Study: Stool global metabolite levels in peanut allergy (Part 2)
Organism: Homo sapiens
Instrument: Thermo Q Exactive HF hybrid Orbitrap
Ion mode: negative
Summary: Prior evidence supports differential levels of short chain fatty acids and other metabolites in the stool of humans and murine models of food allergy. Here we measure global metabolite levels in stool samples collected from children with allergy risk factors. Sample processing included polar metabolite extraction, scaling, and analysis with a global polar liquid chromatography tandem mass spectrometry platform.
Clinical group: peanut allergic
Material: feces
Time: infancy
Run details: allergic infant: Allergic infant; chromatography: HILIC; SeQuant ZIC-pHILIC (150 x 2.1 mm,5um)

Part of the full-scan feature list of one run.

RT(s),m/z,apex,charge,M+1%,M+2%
304,90.0268,6.3e4,-,-,-
304,195.0657,5.5e4,-,-,-
305,147.0329,1.9e5,-,-,-
305,220.0612,1.9e5,-,-,-
305,114.9355,8.3e4,-,-,-
305,199.0722,8.2e4,-,-,-
305,218.0384,7.1e4,-,-,-
305,325.0888,6.4e4,-,-,-
305,186.0771,5.7e4,-,-,-
305,123.9012,5.0e4,-,-,-
305,170.0819,4.9e4,-,-,-
305,100.0396,4.7e4,-,-,-
306,233.0122,1.8e5,-,-,-
306,381.0286,8.7e4,-,-,-
306,302.1722,6.9e4,-,-,-
306,89.0383,6.5e4,-,-,-
306,194.0488,5.5e4,-,-,-
307,132.0377,8.1e4,-,-,-
307,95.9791,4.8e4,-,-,-
309,80.0108,5.4e4,-,-,-
310,176.0125,5.6e4,-,-,-
310,89.0084,5.3e4,-,-,-
310,214.1272,5.1e4,-,-,-
312,193.0502,9.7e4,-,-,-
312,193.9947,9.3e4,-,-,-
312,172.0197,7.3e4,-,-,-
312,301.1305,5.2e4,-,-,-
312,170.0817,5.2e4,-,-,-
312,113.0348,4.9e4,-,-,-
313,500.2726,1.3e5,1,25,-
313,277.0862,7.2e4,-,-,-
313,146.0536,5.8e4,-,-,-
313,172.0210,5.8e4,-,-,-
313,90.9704,5.3e4,-,-,-
315,243.0470,8.7e4,2,23,-
315,101.0234,7.1e4,-,-,-
315,194.0420,7.1e4,-,-,-
315,186.0764,6.3e4,-,-,-
316,201.9937,6.5e4,-,-,-
316,351.0178,4.7e4,-,-,-
